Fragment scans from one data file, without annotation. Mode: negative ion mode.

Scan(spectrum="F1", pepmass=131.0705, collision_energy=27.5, ions={65.0132: 71, 67.0289: 42, 83.0490: 20, 85.0283: 41, 85.0647: 999, 86.0680: 59, 87.0439: 35, 89.0133: 47, 91.0291: 41, 131.0704: 313})

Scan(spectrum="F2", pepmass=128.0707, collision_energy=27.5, ions={67.0176: 6, 128.0707: 999})

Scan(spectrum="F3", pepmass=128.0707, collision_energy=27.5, ions={57.0332: 15, 67.0176: 25, 71.0123: 5, 72.9919: 5, 85.0282: 56, 128.0707: 999})

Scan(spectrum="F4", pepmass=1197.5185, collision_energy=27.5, ions={94.9797: 92, 122.9749: 22, 134.9749: 33, 148.9907: 36, 152.9856: 38, 164.9857: 67, 225.0072: 132, 255.2331: 20, 299.0444: 31, 555.2847: 999, 556.2884: 69})

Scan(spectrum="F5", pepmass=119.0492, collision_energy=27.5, ions={50.0023: 33, 58.0342: 5, 59.0126: 10, 64.0181: 11, 65.0133: 56, 65.9973: 61, 68.0129: 31, 71.0125: 5, 72.9918: 5, 77.0133: 18, 91.0290: 44, 91.0540: 21, 92.0129: 38, 92.0244: 14, 92.0323: 5, 93.0086: 25, 93.0334: 64, 101.9230: 8, 104.0258: 9, 105.0324: 9, 117.0334: 12, 119.0492: 999})

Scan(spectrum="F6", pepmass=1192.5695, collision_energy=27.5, ions={86.0235: 30, 99.0553: 65, 109.0395: 22, 128.0343: 224, 135.0556: 27, 143.0453: 289, 146.0448: 26, 153.0658: 27, 160.0066: 80, 167.0453: 27, 177.0331: 35, 179.0454: 61, 210.0879: 70, 254.0780: 91, 272.0889: 165, 288.0659: 62, 306.0765: 999, 307.0793: 38, 1192.5702: 80})

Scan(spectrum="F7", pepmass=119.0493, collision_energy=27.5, ions={50.0022: 8, 59.0125: 9, 65.0131: 20, 65.9972: 26, 77.0131: 7, 89.9624: 5, 91.0290: 16, 91.0541: 19, 92.0130: 14, 92.0243: 6, 93.0082: 8, 93.0334: 66, 117.0337: 13, 119.0492: 999})

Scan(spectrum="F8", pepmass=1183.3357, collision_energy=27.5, ions={85.0282: 48, 107.0128: 22, 113.0234: 54, 151.0028: 84, 163.0028: 23, 178.9978: 43, 227.0345: 31, 243.0295: 96, 254.0217: 20, 255.0297: 261, 271.0247: 537, 272.0295: 35, 300.0274: 865, 301.0347: 311, 463.0889: 20, 505.0987: 999, 506.1022: 63, 589.2502: 426, 590.2540: 31})

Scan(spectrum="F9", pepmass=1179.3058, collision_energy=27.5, ions={93.0334: 52, 119.0492: 36, 145.0286: 29, 151.0027: 45, 155.0343: 29, 163.0392: 29, 173.0448: 225, 178.9980: 29, 191.0555: 52, 215.0557: 24, 227.0349: 24, 233.0663: 396, 243.0297: 88, 255.0298: 215, 271.0248: 505, 272.0304: 32, 299.0213: 26, 300.0275: 911, 301.0335: 80, 319.0826: 43, 379.1035: 154, 755.2040: 999, 756.2078: 86})

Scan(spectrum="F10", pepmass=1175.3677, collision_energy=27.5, ions={85.0282: 83, 89.0232: 34, 99.0076: 41, 113.0233: 92, 249.0614: 84, 255.0298: 23, 267.0722: 28, 271.0249: 56, 300.0275: 95, 315.1449: 22, 565.2135: 999, 566.2170: 47, 609.1461: 57})

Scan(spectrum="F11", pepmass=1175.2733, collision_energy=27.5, ions={85.0281: 55, 109.9999: 61, 113.0234: 64, 139.0026: 78, 151.0025: 61, 165.9899: 103, 178.9979: 69, 227.0348: 47, 243.0298: 104, 255.0297: 166, 270.0168: 40, 271.0248: 597, 272.0293: 57, 287.0197: 144, 299.0201: 142, 300.0276: 733, 301.0323: 135, 315.0140: 47, 316.0223: 682, 317.0275: 53, 549.2188: 215, 550.2230: 206, 551.2272: 142, 579.1359: 639, 580.1390: 128, 581.1387: 39, 595.1304: 999, 596.1339: 85})

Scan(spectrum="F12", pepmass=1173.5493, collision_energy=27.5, ions={83.0126: 56, 97.0284: 86, 109.0285: 259, 121.0284: 61, 123.0443: 178, 125.0235: 179, 135.0443: 37, 137.0235: 214, 139.0394: 54, 149.0237: 79, 151.0394: 96, 159.0446: 66, 161.0238: 50, 161.0602: 97, 164.0110: 57, 165.0187: 73, 175.0397: 43, 175.0756: 45, 179.0342: 73, 187.0393: 94, 188.0475: 61, 203.0710: 225, 205.0502: 131, 245.0818: 233, 289.0721: 896, 1021.5005: 69, 1155.5359: 78, 1173.5496: 999})

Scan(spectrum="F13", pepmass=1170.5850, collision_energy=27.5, ions={86.0236: 21, 99.0552: 69, 128.0343: 203, 135.0554: 26, 143.0453: 260, 146.0451: 24, 153.0660: 20, 160.0066: 85, 167.0454: 24, 177.0333: 32, 179.0455: 67, 210.0879: 66, 254.0782: 79, 272.0889: 160, 288.0660: 60, 306.0765: 999, 307.0794: 24, 1170.5833: 82})

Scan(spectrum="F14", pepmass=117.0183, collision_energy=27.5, ions={73.0282: 999, 74.0314: 31, 99.0076: 86, 99.9246: 78, 117.0183: 97})

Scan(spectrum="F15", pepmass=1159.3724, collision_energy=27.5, ions={151.0028: 26, 227.0345: 20, 243.0297: 91, 255.0297: 224, 271.0247: 503, 272.0291: 40, 299.0201: 20, 300.0274: 856, 301.0322: 82, 579.1373: 999, 579.2298: 178, 580.1396: 113})

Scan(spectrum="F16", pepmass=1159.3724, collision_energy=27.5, ions={151.0028: 26, 227.0345: 20, 243.0297: 91, 255.0297: 224, 271.0247: 503, 272.0291: 40, 299.0201: 20, 300.0274: 856, 301.0322: 82, 579.1373: 999, 579.2298: 178, 580.1396: 113})

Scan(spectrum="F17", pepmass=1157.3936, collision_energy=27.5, ions={85.0283: 29, 113.0234: 33, 151.0027: 29, 243.0296: 79, 255.0297: 202, 271.0248: 448, 272.0297: 31, 299.0199: 20, 300.0275: 831, 301.0329: 77, 547.2398: 174, 609.1460: 999, 610.1497: 87})

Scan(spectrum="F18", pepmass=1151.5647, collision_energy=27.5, ions={83.0126: 42, 97.0283: 60, 109.0284: 183, 121.0286: 52, 123.0442: 139, 125.0235: 145, 137.0235: 182, 139.0394: 44, 149.0235: 58, 151.0393: 70, 159.0442: 49, 161.0237: 32, 161.0599: 68, 164.0106: 41, 165.0186: 56, 175.0396: 35, 179.0342: 51, 187.0394: 70, 188.0473: 44, 203.0709: 167, 205.0500: 116, 227.0705: 32, 245.0818: 218, 255.2331: 41, 289.0720: 689, 999.5173: 51, 1133.5508: 66, 1151.5651: 999})

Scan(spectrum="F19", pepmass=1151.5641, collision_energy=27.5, ions={83.0126: 50, 97.0284: 71, 109.0284: 199, 121.0284: 51, 123.0443: 150, 125.0235: 146, 137.0235: 206, 139.0392: 48, 149.0234: 60, 151.0392: 79, 159.0441: 51, 161.0601: 75, 164.0109: 39, 165.0186: 54, 175.0396: 41, 179.0340: 70, 187.0396: 62, 188.0477: 55, 203.0708: 162, 205.0502: 113, 245.0818: 210, 255.2330: 46, 289.0720: 795, 290.0760: 40, 327.2180: 39, 999.5201: 78, 1133.5569: 67, 1151.5653: 999})

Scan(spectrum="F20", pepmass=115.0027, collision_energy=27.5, ions={59.0123: 81, 70.0688: 136, 71.0126: 999, 87.0077: 69, 115.0028: 60})

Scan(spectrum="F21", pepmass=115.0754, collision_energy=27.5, ions={58.0284: 21, 59.0125: 50, 60.9035: 11, 64.0180: 58, 65.0132: 211, 71.0126: 73, 71.0490: 110, 72.0083: 11, 73.0394: 276, 74.0234: 80, 87.0076: 35, 88.0182: 21, 89.0133: 420, 97.9302: 206, 99.9247: 26, 115.0754: 999})

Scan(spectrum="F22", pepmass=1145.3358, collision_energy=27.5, ions={107.0127: 28, 109.0283: 21, 121.0284: 30, 151.0027: 118, 163.0029: 30, 178.9978: 68, 227.0345: 33, 243.0297: 95, 245.0450: 21, 255.0297: 232, 271.0247: 496, 272.0294: 29, 299.0196: 26, 300.0274: 765, 301.0351: 668, 302.0388: 25, 433.0773: 999, 434.0802: 46})

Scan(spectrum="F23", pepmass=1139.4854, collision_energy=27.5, ions={78.9578: 500, 96.9684: 38, 152.9951: 583, 171.0057: 157, 227.0320: 46, 245.0431: 848, 253.2173: 460, 254.2211: 22, 481.2576: 999, 482.2613: 61, 1139.4858: 202})

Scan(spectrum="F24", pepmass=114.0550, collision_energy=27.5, ions={59.0127: 32, 66.0337: 31, 71.0126: 305, 71.0489: 14, 72.0078: 8, 73.0394: 10, 77.9486: 7, 86.0236: 20, 87.0076: 31, 109.0461: 7, 112.0397: 11, 114.0549: 999})

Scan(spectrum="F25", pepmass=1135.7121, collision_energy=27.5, ions={81.0333: 36, 83.0125: 54, 83.0489: 83, 101.0232: 123, 113.0233: 51, 149.0445: 27, 161.0446: 45, 225.1604: 98, 451.3289: 68, 659.4862: 24, 677.4967: 999, 678.5000: 125})

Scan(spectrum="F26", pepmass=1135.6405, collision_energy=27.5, ions={78.9578: 316, 96.9684: 22, 152.9950: 392, 171.0054: 106, 245.0430: 556, 253.2173: 314, 481.2574: 999, 482.2602: 69})

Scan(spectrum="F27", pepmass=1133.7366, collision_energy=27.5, ions={111.0806: 25, 195.1386: 134, 197.1178: 132, 211.1334: 34, 253.0928: 124, 277.2175: 144, 291.1970: 202, 295.2281: 999, 296.2317: 49, 309.2074: 651, 310.2106: 42, 545.2961: 46, 601.4112: 25})

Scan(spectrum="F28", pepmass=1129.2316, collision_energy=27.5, ions={151.0028: 76, 178.9979: 36, 227.0346: 25, 243.0298: 85, 255.0298: 234, 271.0248: 474, 272.0298: 29, 300.0275: 838, 301.0348: 281, 463.0892: 20, 505.0989: 999, 506.1022: 62, 579.1356: 97, 579.2300: 50})

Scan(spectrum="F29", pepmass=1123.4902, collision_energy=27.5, ions={78.9578: 679, 96.9684: 56, 152.9949: 749, 171.0056: 195, 227.0322: 43, 245.0429: 853, 253.2170: 436, 481.2571: 999, 482.2611: 55, 1123.4894: 167})

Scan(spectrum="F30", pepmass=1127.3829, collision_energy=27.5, ions={85.0283: 86, 87.0076: 20, 99.0077: 23, 101.0234: 22, 113.0234: 80, 151.0030: 21, 243.0296: 70, 255.0298: 185, 271.0248: 440, 272.0292: 31, 300.0275: 741, 301.0324: 63, 547.2400: 573, 548.2448: 36, 579.1357: 999, 580.1391: 75})

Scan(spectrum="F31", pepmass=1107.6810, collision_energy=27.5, ions={85.0282: 38, 89.0232: 180, 99.0439: 36, 101.0232: 132, 113.0234: 98, 119.0339: 112, 143.0340: 28, 161.0445: 29, 161.1328: 170, 179.0554: 117, 187.1123: 25, 205.1228: 334, 249.1130: 547, 385.1874: 47, 429.1764: 999, 430.1790: 46})

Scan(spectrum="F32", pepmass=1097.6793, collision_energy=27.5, ions={78.9578: 54, 79.9561: 42, 80.9640: 239, 94.9797: 65, 96.9589: 21, 148.9907: 30, 152.9846: 20, 164.9856: 61, 225.0072: 86, 242.0796: 26, 279.2330: 999, 280.2367: 55, 504.3101: 741, 505.3133: 55, 577.2692: 396, 578.2720: 409, 579.2711: 60})

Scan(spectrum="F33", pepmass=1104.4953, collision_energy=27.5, ions={78.9578: 143, 152.9948: 23, 171.0054: 24, 279.2330: 46, 452.1490: 27, 476.2783: 103, 481.1508: 68, 495.1679: 123, 508.1787: 21, 536.1702: 23, 540.1693: 29, 551.1942: 350, 552.1964: 45, 572.1556: 28, 586.1704: 29, 595.1839: 20, 627.2101: 999, 628.2125: 112, 1104.4994: 26})

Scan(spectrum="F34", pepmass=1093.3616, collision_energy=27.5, ions={93.0333: 115, 111.0441: 42, 117.0334: 52, 119.0492: 194, 137.0235: 23, 145.0286: 197, 155.0340: 42, 163.0392: 143, 173.0447: 387, 191.0555: 140, 233.0663: 999, 234.0701: 29, 319.0822: 350, 337.0930: 30, 379.1032: 203})

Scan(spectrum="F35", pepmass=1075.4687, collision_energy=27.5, ions={78.9578: 779, 96.9684: 76, 152.9949: 999, 171.0054: 37, 433.2357: 222, 1075.4681: 146})

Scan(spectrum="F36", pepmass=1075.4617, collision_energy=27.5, ions={85.0283: 183, 89.0233: 117, 96.0079: 223, 99.0190: 126, 101.0234: 115, 111.0552: 199, 116.0495: 98, 119.0493: 186, 131.0340: 116, 153.0662: 170, 162.0552: 198, 166.0978: 185, 170.0928: 142, 171.0554: 202, 187.0504: 186, 189.0668: 98, 201.1350: 89, 329.1601: 227, 337.1149: 93, 725.3303: 999, 726.3378: 89, 757.3569: 320, 923.3955: 116, 955.4234: 115, 1025.4271: 409, 1043.4373: 399, 1057.4491: 94, 1075.4652: 448})

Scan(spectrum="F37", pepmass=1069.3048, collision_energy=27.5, ions={75.0075: 86, 85.0282: 108, 87.0074: 24, 89.0234: 26, 99.0077: 39, 107.0127: 20, 113.0233: 113, 151.0027: 67, 199.0394: 22, 227.0344: 22, 243.0294: 25, 255.0289: 23, 271.0248: 427, 272.0287: 23, 299.0196: 666, 300.0266: 125, 301.0354: 551, 302.0395: 25, 447.0929: 63, 459.1511: 629, 460.1537: 31, 462.0803: 192, 463.0886: 75, 609.1459: 999, 610.1472: 85})

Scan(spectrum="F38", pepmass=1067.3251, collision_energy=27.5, ions={75.0075: 120, 85.0283: 111, 87.0076: 33, 99.0076: 43, 101.0233: 32, 113.0234: 124, 131.0341: 23, 173.0447: 37, 589.2501: 999, 590.2540: 66})

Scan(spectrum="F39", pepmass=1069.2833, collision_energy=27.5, ions={151.0028: 45, 178.9977: 24, 227.0351: 20, 243.0297: 78, 255.0298: 194, 271.0248: 498, 272.0297: 33, 300.0275: 818, 301.0347: 177, 327.0879: 31, 339.0875: 40, 342.1106: 34, 357.1342: 140, 369.1343: 158, 433.0775: 999, 434.0806: 62})

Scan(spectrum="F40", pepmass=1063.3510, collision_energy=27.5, ions={93.0334: 53, 111.0441: 29, 119.0492: 34, 145.0285: 45, 155.0340: 32, 163.0390: 25, 173.0448: 206, 191.0555: 127, 233.0663: 999, 234.0697: 35, 319.0822: 109, 379.1034: 177})

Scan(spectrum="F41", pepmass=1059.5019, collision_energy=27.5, ions={75.0075: 467, 83.0125: 23, 85.0281: 31, 87.0076: 63, 89.0232: 128, 99.0075: 24, 101.0234: 69, 113.0234: 46, 115.0024: 46, 117.0184: 24, 125.0233: 42, 135.0289: 999, 175.0242: 53, 183.1383: 31, 209.1165: 53, 211.1334: 450, 235.0815: 24, 277.2173: 318, 379.1254: 70, 397.1345: 256, 415.1452: 49, 591.2649: 41, 609.2764: 32, 675.3588: 36, 913.4792: 25, 923.4663: 44, 941.4764: 66, 1041.4867: 57})

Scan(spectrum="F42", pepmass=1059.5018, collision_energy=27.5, ions={75.0075: 438, 85.0283: 20, 87.0076: 52, 89.0232: 112, 101.0232: 75, 113.0236: 44, 115.0026: 45, 119.0339: 23, 125.0234: 40, 135.0289: 999, 161.0448: 24, 175.0239: 76, 179.0557: 28, 183.1385: 29, 211.1334: 466, 277.2174: 246, 379.1240: 61, 397.1347: 230, 415.1445: 38, 591.2658: 53, 609.2758: 59, 627.2123: 27, 923.4578: 41, 941.4751: 67, 1041.4868: 42})

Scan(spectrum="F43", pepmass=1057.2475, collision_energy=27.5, ions={151.0028: 68, 178.9979: 37, 227.0347: 43, 243.0295: 60, 255.0297: 192, 271.0248: 360, 272.0302: 26, 284.0327: 61, 300.0275: 752, 301.0347: 301, 316.0221: 71, 463.0882: 999, 464.0912: 70, 593.1511: 88})

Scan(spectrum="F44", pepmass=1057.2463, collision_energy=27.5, ions={85.0283: 23, 107.0127: 22, 113.0233: 29, 151.0028: 88, 163.0027: 24, 178.9979: 46, 227.0345: 58, 243.0293: 83, 254.0227: 21, 255.0297: 278, 271.0247: 487, 272.0295: 40, 284.0327: 82, 300.0274: 835, 301.0347: 315, 463.0882: 999, 464.0916: 68, 549.2188: 156, 593.1506: 79})

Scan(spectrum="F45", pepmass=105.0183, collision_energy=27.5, ions={59.0126: 249, 72.9919: 981, 73.9951: 28, 75.0075: 530, 105.0183: 999})

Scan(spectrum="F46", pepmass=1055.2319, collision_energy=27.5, ions={108.0206: 338, 109.0286: 106, 149.0233: 29, 152.0107: 360, 153.0185: 100, 175.0030: 46, 176.0108: 77, 190.0265: 130, 191.0345: 106, 205.0499: 103, 227.0347: 146, 229.0506: 53, 255.0297: 305, 256.0350: 36, 257.0452: 26, 271.0251: 42, 284.0327: 375, 285.0404: 440, 286.0442: 26, 300.0271: 65, 301.0346: 39, 315.0719: 85, 417.0840: 47, 447.0927: 61, 489.1041: 585, 490.1070: 72, 521.1301: 999, 522.1337: 82})

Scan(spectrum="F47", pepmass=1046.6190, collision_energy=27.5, ions={72.9917: 23, 75.0075: 66, 85.0283: 97, 87.0075: 33, 95.0127: 21, 99.0076: 40, 113.0233: 114, 249.0615: 22, 267.0720: 24, 277.2173: 251, 527.2862: 999, 528.2899: 70})

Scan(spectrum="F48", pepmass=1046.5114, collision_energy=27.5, ions={74.0235: 124, 86.0236: 51, 87.0553: 21, 99.0552: 85, 109.0396: 21, 127.0504: 25, 128.0344: 327, 135.0554: 39, 143.0454: 396, 146.0454: 35, 153.0661: 21, 160.0066: 106, 166.0977: 24, 167.0457: 35, 177.0331: 36, 179.0456: 82, 185.0565: 22, 210.0878: 94, 254.0785: 120, 272.0891: 217, 288.0664: 66, 306.0768: 999, 307.0793: 49, 332.0923: 73, 1046.5027: 116})

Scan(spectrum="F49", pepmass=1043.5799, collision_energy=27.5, ions={72.9918: 87, 87.0076: 162, 89.0231: 241, 97.0283: 74, 101.0233: 198, 112.9868: 108, 113.0233: 134, 115.0026: 205, 125.0234: 121, 142.9978: 281, 173.0082: 70, 174.0165: 139, 175.0241: 260, 179.0548: 78, 197.1174: 118, 211.1333: 844, 223.1329: 75, 277.2173: 548, 291.1970: 174, 293.2126: 999, 309.2071: 695, 379.1242: 103, 397.1351: 797, 415.1456: 240, 591.2669: 96, 691.3508: 76, 925.4757: 89, 965.4698: 109})

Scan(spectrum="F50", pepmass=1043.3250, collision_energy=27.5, ions={151.0029: 76, 178.9980: 40, 243.0296: 60, 255.0297: 171, 271.0248: 351, 272.0301: 24, 300.0275: 685, 301.0349: 278, 433.1716: 56, 447.0926: 41, 609.1461: 999, 610.1492: 78})

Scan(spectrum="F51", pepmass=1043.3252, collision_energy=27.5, ions={72.9918: 24, 73.0283: 22, 75.0075: 62, 85.0283: 103, 87.0076: 20, 89.0232: 24, 99.0076: 41, 113.0233: 88, 249.0614: 69, 271.0246: 40, 300.0273: 50, 579.1418: 55, 579.2289: 999, 580.2321: 61})

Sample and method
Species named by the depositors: Albizia julibrissin
MS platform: Q Exactive
Title: Reference metabolome of Albizia julibrissin, several tissues, redundant spectra removed
